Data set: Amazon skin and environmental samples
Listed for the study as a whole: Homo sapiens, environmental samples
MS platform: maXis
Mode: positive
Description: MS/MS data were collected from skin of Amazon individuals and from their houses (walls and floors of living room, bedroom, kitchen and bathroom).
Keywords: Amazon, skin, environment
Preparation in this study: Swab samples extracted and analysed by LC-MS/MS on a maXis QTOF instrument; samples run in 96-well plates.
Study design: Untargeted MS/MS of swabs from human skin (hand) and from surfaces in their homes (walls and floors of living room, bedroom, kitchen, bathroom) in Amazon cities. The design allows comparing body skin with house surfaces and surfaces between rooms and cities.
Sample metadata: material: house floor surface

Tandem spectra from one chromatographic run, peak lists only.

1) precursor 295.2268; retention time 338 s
| m/z | rel. int. |
|---|---|
| 91.054 | 28 |
| 93.076 | 16 |
| 107.084 | 27 |
| 133.101 | 20 |
| 189.118 | 14 |
| 259.207 | 22 |
| 277.214 | 100 |
| 278.216 | 15 |
| 279.231 | 59 |
| 295.224 | 71 |

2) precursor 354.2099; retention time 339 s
| m/z | rel. int. |
|---|---|
| 91.055 | 8 |
| 159.012 | 13 |
| 199.041 | 5 |
| 313.183 | 73 |
| 314.187 | 20 |
| 315.181 | 5 |
| 331.193 | 100 |
| 332.196 | 11 |
| 337.238 | 6 |

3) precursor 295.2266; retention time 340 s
| m/z | rel. int. |
|---|---|
| 95.087 | 27 |
| 99.081 | 26 |
| 133.102 | 26 |
| 149.133 | 27 |
| 161.133 | 38 |
| 171.103 | 24 |
| 277.216 | 100 |
| 278.215 | 24 |
| 279.233 | 62 |
| 295.223 | 53 |

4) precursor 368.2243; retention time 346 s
| m/z | rel. int. |
|---|---|
| 91.053 | 18 |
| 105.071 | 7 |
| 185.026 | 8 |
| 199.040 | 8 |
| 251.162 | 7 |
| 327.197 | 81 |
| 328.202 | 15 |
| 345.208 | 100 |
| 346.212 | 26 |
| 351.277 | 8 |

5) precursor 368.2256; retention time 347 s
| m/z | rel. int. |
|---|---|
| 91.055 | 18 |
| 185.026 | 16 |
| 199.044 | 9 |
| 327.199 | 88 |
| 328.202 | 25 |
| 329.198 | 8 |
| 345.210 | 100 |
| 346.212 | 21 |
| 347.206 | 11 |
| 351.268 | 7 |

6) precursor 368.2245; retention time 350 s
| m/z | rel. int. |
|---|---|
| 91.055 | 14 |
| 125.098 | 10 |
| 171.011 | 9 |
| 185.026 | 10 |
| 327.200 | 97 |
| 328.203 | 18 |
| 329.199 | 9 |
| 345.210 | 100 |
| 346.213 | 19 |
| 347.209 | 7 |

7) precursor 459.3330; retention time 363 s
| m/z | rel. int. |
|---|---|
| 95.085 | 76 |
| 165.132 | 86 |
| 167.109 | 93 |
| 177.127 | 72 |
| 299.259 | 77 |
| 399.266 | 72 |
| 423.303 | 100 |
| 425.331 | 74 |
| 441.333 | 75 |
| 443.304 | 87 |

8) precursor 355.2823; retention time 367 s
| m/z | rel. int. |
|---|---|
| 123.116 | 56 |
| 135.117 | 42 |
| 151.077 | 45 |
| 194.132 | 43 |
| 245.228 | 52 |
| 263.240 | 63 |
| 265.252 | 40 |
| 337.279 | 39 |
| 339.256 | 60 |
| 355.281 | 100 |

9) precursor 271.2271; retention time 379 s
| m/z | rel. int. |
|---|---|
| 95.084 | 15 |
| 97.101 | 15 |
| 107.087 | 14 |
| 109.102 | 12 |
| 135.116 | 15 |
| 217.193 | 13 |
| 218.193 | 12 |
| 235.213 | 16 |
| 253.215 | 17 |
| 271.226 | 100 |

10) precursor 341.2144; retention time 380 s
| m/z | rel. int. |
|---|---|
| 91.054 | 27 |
| 105.069 | 16 |
| 131.082 | 14 |
| 137.132 | 15 |
| 155.140 | 15 |
| 159.017 | 16 |
| 186.220 | 15 |
| 199.045 | 17 |
| 339.283 | 14 |
| 341.214 | 100 |

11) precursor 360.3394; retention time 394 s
| m/z | rel. int. |
|---|---|
| 184.205 | 5 |
| 186.223 | 5 |
| 324.363 | 76 |
| 325.366 | 18 |
| 341.216 | 4 |
| 360.340 | 100 |

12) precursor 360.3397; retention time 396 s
| m/z | rel. int. |
|---|---|
| 184.204 | 2 |
| 185.076 | 2 |
| 186.224 | 4 |
| 187.226 | 2 |
| 259.155 | 2 |
| 324.363 | 33 |
| 325.365 | 7 |
| 358.263 | 2 |
| 358.368 | 4 |
| 360.340 | 100 |

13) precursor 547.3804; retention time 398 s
| m/z | rel. int. |
|---|---|
| 123.078 | 5 |
| 133.085 | 6 |
| 153.095 | 5 |
| 267.156 | 8 |
| 283.177 | 7 |
| 343.242 | 4 |
| 372.243 | 4 |
| 529.379 | 7 |
| 531.362 | 4 |
| 547.379 | 100 |

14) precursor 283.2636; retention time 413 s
| m/z | rel. int. |
|---|---|
| 97.103 | 56 |
| 107.086 | 51 |
| 109.101 | 55 |
| 135.116 | 69 |
| 139.114 | 75 |
| 167.142 | 59 |
| 199.169 | 64 |
| 247.244 | 89 |
| 265.254 | 100 |
| 283.261 | 58 |

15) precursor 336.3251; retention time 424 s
| m/z | rel. int. |
|---|---|
| 97.064 | 33 |
| 151.095 | 39 |
| 152.102 | 40 |
| 155.138 | 34 |
| 195.120 | 40 |
| 230.218 | 30 |
| 319.229 | 32 |
| 319.292 | 33 |
| 321.288 | 29 |
| 336.323 | 100 |

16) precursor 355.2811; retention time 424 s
| m/z | rel. int. |
|---|---|
| 99.061 | 6 |
| 109.102 | 6 |
| 135.114 | 6 |
| 136.111 | 7 |
| 200.130 | 5 |
| 334.212 | 6 |
| 336.261 | 7 |
| 337.277 | 10 |
| 339.267 | 6 |
| 355.281 | 100 |

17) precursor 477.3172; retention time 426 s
| m/z | rel. int. |
|---|---|
| 95.087 | 6 |
| 191.179 | 11 |
| 209.190 | 17 |
| 249.189 | 7 |
| 397.310 | 6 |
| 430.342 | 8 |
| 457.324 | 7 |
| 475.304 | 6 |
| 475.347 | 8 |
| 477.318 | 100 |

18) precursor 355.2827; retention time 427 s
| m/z | rel. int. |
|---|---|
| 96.088 | 7 |
| 121.100 | 10 |
| 135.116 | 8 |
| 182.117 | 8 |
| 200.124 | 10 |
| 331.306 | 8 |
| 332.303 | 8 |
| 335.291 | 8 |
| 338.270 | 8 |
| 355.280 | 100 |

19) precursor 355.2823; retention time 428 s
| m/z | rel. int. |
|---|---|
| 98.072 | 9 |
| 136.114 | 13 |
| 175.147 | 8 |
| 263.236 | 10 |
| 314.265 | 8 |
| 319.268 | 14 |
| 335.297 | 14 |
| 338.312 | 8 |
| 353.309 | 9 |
| 355.281 | 100 |

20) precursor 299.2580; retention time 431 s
| m/z | rel. int. |
|---|---|
| 95.085 | 68 |
| 97.101 | 65 |
| 109.101 | 70 |
| 239.234 | 88 |
| 245.228 | 72 |
| 257.246 | 50 |
| 263.240 | 91 |
| 265.253 | 71 |
| 281.249 | 100 |
| 299.256 | 82 |

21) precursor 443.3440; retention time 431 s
| m/z | rel. int. |
|---|---|
| 95.086 | 76 |
| 121.101 | 100 |
| 125.131 | 73 |
| 167.142 | 93 |
| 191.178 | 74 |
| 285.207 | 85 |
| 407.332 | 75 |
| 425.332 | 87 |
| 427.358 | 92 |
| 441.329 | 93 |

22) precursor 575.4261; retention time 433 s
| m/z | rel. int. |
|---|---|
| 125.096 | 24 |
| 159.117 | 20 |
| 175.147 | 20 |
| 263.124 | 19 |
| 395.367 | 31 |
| 413.378 | 100 |
| 414.379 | 49 |
| 572.390 | 17 |
| 573.376 | 34 |
| 573.422 | 27 |

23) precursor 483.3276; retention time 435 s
| m/z | rel. int. |
|---|---|
| 95.050 | 8 |
| 133.087 | 9 |
| 183.100 | 12 |
| 213.161 | 6 |
| 421.354 | 8 |
| 463.340 | 7 |
| 467.331 | 9 |
| 469.334 | 14 |
| 481.328 | 13 |
| 483.329 | 100 |

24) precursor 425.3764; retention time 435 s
| m/z | rel. int. |
|---|---|
| 107.085 | 54 |
| 109.100 | 47 |
| 135.116 | 49 |
| 137.135 | 35 |
| 163.148 | 32 |
| 191.181 | 71 |
| 261.230 | 33 |
| 391.331 | 36 |
| 407.336 | 35 |
| 425.377 | 100 |

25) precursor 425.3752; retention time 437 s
| m/z | rel. int. |
|---|---|
| 171.120 | 36 |
| 189.162 | 34 |
| 191.181 | 37 |
| 199.148 | 38 |
| 217.199 | 36 |
| 227.179 | 30 |
| 385.146 | 27 |
| 423.300 | 29 |
| 423.366 | 28 |
| 425.380 | 100 |

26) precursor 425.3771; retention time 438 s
| m/z | rel. int. |
|---|---|
| 149.023 | 100 |
| 173.131 | 52 |
| 191.181 | 54 |
| 223.143 | 51 |
| 341.289 | 55 |
| 385.155 | 72 |
| 408.321 | 55 |
| 409.307 | 66 |
| 423.321 | 53 |
| 423.349 | 74 |

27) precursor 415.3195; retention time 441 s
| m/z | rel. int. |
|---|---|
| 133.101 | 42 |
| 181.122 | 37 |
| 195.134 | 38 |
| 201.164 | 39 |
| 379.309 | 38 |
| 395.367 | 36 |
| 399.319 | 49 |
| 413.288 | 37 |
| 413.324 | 71 |
| 415.314 | 100 |

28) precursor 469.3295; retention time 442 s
| m/z | rel. int. |
|---|---|
| 215.145 | 25 |
| 233.154 | 32 |
| 243.138 | 31 |
| 391.339 | 33 |
| 435.320 | 29 |
| 449.300 | 55 |
| 451.353 | 28 |
| 453.334 | 35 |
| 467.316 | 100 |
| 469.329 | 69 |

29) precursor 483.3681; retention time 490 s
| m/z | rel. int. |
|---|---|
| 89.058 | 8 |
| 125.096 | 16 |
| 133.089 | 6 |
| 171.103 | 8 |
| 177.115 | 10 |
| 421.309 | 7 |
| 445.300 | 7 |
| 445.369 | 8 |
| 481.352 | 16 |
| 483.368 | 100 |

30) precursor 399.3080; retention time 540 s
| m/z | rel. int. |
|---|---|
| 131.089 | 3 |
| 137.132 | 2 |
| 147.116 | 3 |
| 295.266 | 2 |
| 299.158 | 4 |
| 380.308 | 2 |
| 383.268 | 2 |
| 397.341 | 2 |
| 397.372 | 3 |
| 399.308 | 100 |

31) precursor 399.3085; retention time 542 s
| m/z | rel. int. |
|---|---|
| 101.100 | 3 |
| 129.058 | 2 |
| 153.144 | 3 |
| 175.156 | 2 |
| 199.072 | 3 |
| 282.234 | 2 |
| 299.161 | 2 |
| 397.288 | 3 |
| 397.385 | 4 |
| 399.310 | 100 |

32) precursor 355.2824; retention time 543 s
| m/z | rel. int. |
|---|---|
| 91.050 | 2 |
| 123.123 | 2 |
| 227.185 | 2 |
| 277.146 | 2 |
| 313.312 | 2 |
| 321.245 | 2 |
| 336.331 | 2 |
| 337.294 | 2 |
| 353.311 | 2 |
| 355.282 | 100 |

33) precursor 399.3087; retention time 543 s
| m/z | rel. int. |
|---|---|
| 95.087 | 4 |
| 98.110 | 2 |
| 109.099 | 2 |
| 147.114 | 2 |
| 150.136 | 2 |
| 199.074 | 3 |
| 217.193 | 3 |
| 397.294 | 2 |
| 397.382 | 5 |
| 399.309 | 100 |

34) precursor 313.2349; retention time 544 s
| m/z | rel. int. |
|---|---|
| 156.989 | 6 |
| 169.121 | 5 |
| 183.103 | 6 |
| 199.097 | 5 |
| 227.083 | 6 |
| 293.176 | 5 |
| 294.119 | 6 |
| 311.154 | 5 |
| 311.224 | 5 |
| 313.235 | 100 |

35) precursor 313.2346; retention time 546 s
| m/z | rel. int. |
|---|---|
| 97.098 | 5 |
| 117.071 | 4 |
| 118.965 | 4 |
| 123.080 | 4 |
| 204.121 | 4 |
| 217.114 | 5 |
| 233.147 | 6 |
| 253.115 | 5 |
| 267.149 | 5 |
| 313.233 | 100 |

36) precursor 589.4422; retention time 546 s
| m/z | rel. int. |
|---|---|
| 133.086 | 4 |
| 165.163 | 5 |
| 186.083 | 7 |
| 269.245 | 7 |
| 279.235 | 6 |
| 313.232 | 15 |
| 398.792 | 5 |
| 587.427 | 12 |
| 587.483 | 7 |
| 589.442 | 100 |

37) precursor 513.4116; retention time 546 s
| m/z | rel. int. |
|---|---|
| 211.136 | 4 |
| 267.152 | 5 |
| 276.148 | 5 |
| 495.323 | 6 |
| 510.558 | 11 |
| 510.844 | 13 |
| 511.331 | 7 |
| 511.396 | 84 |
| 511.470 | 7 |
| 513.412 | 100 |

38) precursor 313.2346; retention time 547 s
| m/z | rel. int. |
|---|---|
| 93.070 | 5 |
| 142.164 | 4 |
| 159.118 | 4 |
| 213.122 | 4 |
| 227.176 | 5 |
| 269.157 | 4 |
| 273.144 | 4 |
| 277.207 | 5 |
| 297.130 | 4 |
| 313.235 | 100 |

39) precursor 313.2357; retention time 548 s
| m/z | rel. int. |
|---|---|
| 107.091 | 3 |
| 125.094 | 3 |
| 147.118 | 3 |
| 224.160 | 3 |
| 227.119 | 3 |
| 277.141 | 3 |
| 294.157 | 3 |
| 297.165 | 4 |
| 311.214 | 4 |
| 313.236 | 100 |

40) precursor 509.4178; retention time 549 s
| m/z | rel. int. |
|---|---|
| 133.086 | 6 |
| 254.099 | 7 |
| 283.190 | 27 |
| 441.297 | 6 |
| 465.377 | 5 |
| 467.357 | 6 |
| 492.444 | 8 |
| 506.386 | 7 |
| 507.399 | 18 |
| 509.417 | 100 |

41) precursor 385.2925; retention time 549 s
| m/z | rel. int. |
|---|---|
| 109.100 | 5 |
| 114.089 | 5 |
| 171.000 | 7 |
| 217.103 | 6 |
| 243.179 | 6 |
| 258.141 | 6 |
| 339.349 | 7 |
| 383.287 | 12 |
| 383.321 | 9 |
| 385.292 | 100 |

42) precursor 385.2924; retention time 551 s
| m/z | rel. int. |
|---|---|
| 213.168 | 6 |
| 233.232 | 8 |
| 246.086 | 7 |
| 253.150 | 5 |
| 259.237 | 6 |
| 304.121 | 6 |
| 319.165 | 6 |
| 326.904 | 6 |
| 383.317 | 19 |
| 385.292 | 100 |

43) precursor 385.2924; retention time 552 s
| m/z | rel. int. |
|---|---|
| 121.099 | 5 |
| 161.128 | 6 |
| 173.118 | 5 |
| 187.152 | 6 |
| 233.223 | 8 |
| 253.223 | 6 |
| 383.219 | 6 |
| 383.277 | 15 |
| 383.324 | 8 |
| 385.291 | 100 |

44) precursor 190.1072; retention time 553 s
| m/z | rel. int. |
|---|---|
| 87.043 | 47 |
| 88.080 | 26 |
| 117.067 | 27 |
| 122.966 | 28 |
| 130.089 | 51 |
| 131.062 | 27 |
| 131.092 | 33 |
| 131.967 | 29 |
| 164.114 | 25 |
| 190.106 | 100 |

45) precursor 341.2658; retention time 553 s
| m/z | rel. int. |
|---|---|
| 94.070 | 10 |
| 116.075 | 12 |
| 125.098 | 11 |
| 135.001 | 10 |
| 167.151 | 12 |
| 177.132 | 11 |
| 186.093 | 10 |
| 299.049 | 10 |
| 302.034 | 10 |
| 341.266 | 100 |

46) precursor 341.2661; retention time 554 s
| m/z | rel. int. |
|---|---|
| 109.062 | 10 |
| 111.117 | 9 |
| 187.085 | 9 |
| 201.028 | 11 |
| 243.170 | 11 |
| 247.170 | 9 |
| 247.245 | 11 |
| 275.122 | 10 |
| 339.181 | 18 |
| 341.268 | 100 |

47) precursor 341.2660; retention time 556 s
| m/z | rel. int. |
|---|---|
| 97.102 | 7 |
| 263.163 | 7 |
| 269.105 | 9 |
| 280.170 | 7 |
| 301.138 | 8 |
| 307.190 | 7 |
| 307.221 | 8 |
| 339.166 | 8 |
| 339.247 | 9 |
| 341.268 | 100 |

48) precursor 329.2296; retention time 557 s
| m/z | rel. int. |
|---|---|
| 143.050 | 11 |
| 166.096 | 11 |
| 233.196 | 13 |
| 243.049 | 11 |
| 254.160 | 13 |
| 255.178 | 10 |
| 289.149 | 19 |
| 327.216 | 12 |
| 327.249 | 14 |
| 329.230 | 100 |

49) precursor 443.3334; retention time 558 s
| m/z | rel. int. |
|---|---|
| 173.138 | 8 |
| 175.151 | 8 |
| 177.161 | 11 |
| 213.061 | 8 |
| 258.233 | 7 |
| 271.153 | 7 |
| 441.192 | 13 |
| 441.298 | 20 |
| 441.350 | 19 |
| 443.334 | 100 |

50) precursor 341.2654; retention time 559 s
| m/z | rel. int. |
|---|---|
| 124.089 | 9 |
| 174.058 | 7 |
| 203.145 | 8 |
| 205.079 | 6 |
| 241.119 | 7 |
| 247.170 | 8 |
| 301.136 | 19 |
| 339.149 | 9 |
| 339.334 | 7 |
| 341.267 | 100 |

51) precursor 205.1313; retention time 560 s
| m/z | rel. int. |
|---|---|
| 88.074 | 9 |
| 101.060 | 12 |
| 130.110 | 11 |
| 131.092 | 9 |
| 147.120 | 9 |
| 177.121 | 13 |
| 188.107 | 9 |
| 188.152 | 10 |
| 190.098 | 12 |
| 205.131 | 100 |

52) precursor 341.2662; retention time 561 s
| m/z | rel. int. |
|---|---|
| 99.083 | 5 |
| 240.138 | 6 |
| 254.144 | 6 |
| 266.158 | 7 |
| 299.146 | 7 |
| 301.139 | 8 |
| 302.141 | 6 |
| 305.245 | 7 |
| 339.115 | 6 |
| 341.265 | 100 |

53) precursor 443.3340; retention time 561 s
| m/z | rel. int. |
|---|---|
| 97.100 | 4 |
| 109.104 | 4 |
| 159.115 | 4 |
| 205.165 | 4 |
| 254.106 | 4 |
| 359.179 | 4 |
| 415.373 | 4 |
| 441.301 | 5 |
| 441.359 | 9 |
| 443.333 | 100 |

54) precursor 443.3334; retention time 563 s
| m/z | rel. int. |
|---|---|
| 134.088 | 5 |
| 195.078 | 5 |
| 208.111 | 5 |
| 215.089 | 5 |
| 218.105 | 6 |
| 257.151 | 6 |
| 284.174 | 6 |
| 441.318 | 12 |
| 441.364 | 9 |
| 443.334 | 100 |

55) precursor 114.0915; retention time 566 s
| m/z | rel. int. |
|---|---|
| 96.080 | 13 |
| 114.091 | 100 |

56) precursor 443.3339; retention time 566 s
| m/z | rel. int. |
|---|---|
| 140.048 | 7 |
| 213.050 | 6 |
| 214.090 | 6 |
| 220.180 | 7 |
| 227.161 | 6 |
| 243.219 | 7 |
| 265.105 | 7 |
| 359.190 | 7 |
| 441.354 | 8 |
| 443.335 | 100 |

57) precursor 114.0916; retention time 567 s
| m/z | rel. int. |
|---|---|
| 112.918 | 5 |
| 113.075 | 11 |
| 113.113 | 10 |
| 114.064 | 14 |
| 114.091 | 100 |
| 114.153 | 4 |

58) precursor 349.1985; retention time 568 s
| m/z | rel. int. |
|---|---|
| 113.132 | 11 |
| 151.094 | 21 |
| 203.089 | 12 |
| 251.142 | 15 |
| 252.133 | 11 |
| 333.299 | 36 |
| 335.278 | 11 |
| 347.189 | 24 |
| 347.319 | 11 |
| 349.198 | 100 |

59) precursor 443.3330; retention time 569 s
| m/z | rel. int. |
|---|---|
| 80.943 | 6 |
| 191.064 | 6 |
| 270.100 | 6 |
| 271.160 | 6 |
| 286.194 | 6 |
| 307.160 | 6 |
| 373.327 | 7 |
| 384.234 | 7 |
| 441.361 | 17 |
| 443.333 | 100 |

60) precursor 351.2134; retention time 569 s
| m/z | rel. int. |
|---|---|
| 107.074 | 9 |
| 195.128 | 9 |
| 331.224 | 9 |
| 333.362 | 11 |
| 334.299 | 10 |
| 335.280 | 9 |
| 349.155 | 9 |
| 349.196 | 60 |
| 349.234 | 12 |
| 351.213 | 100 |
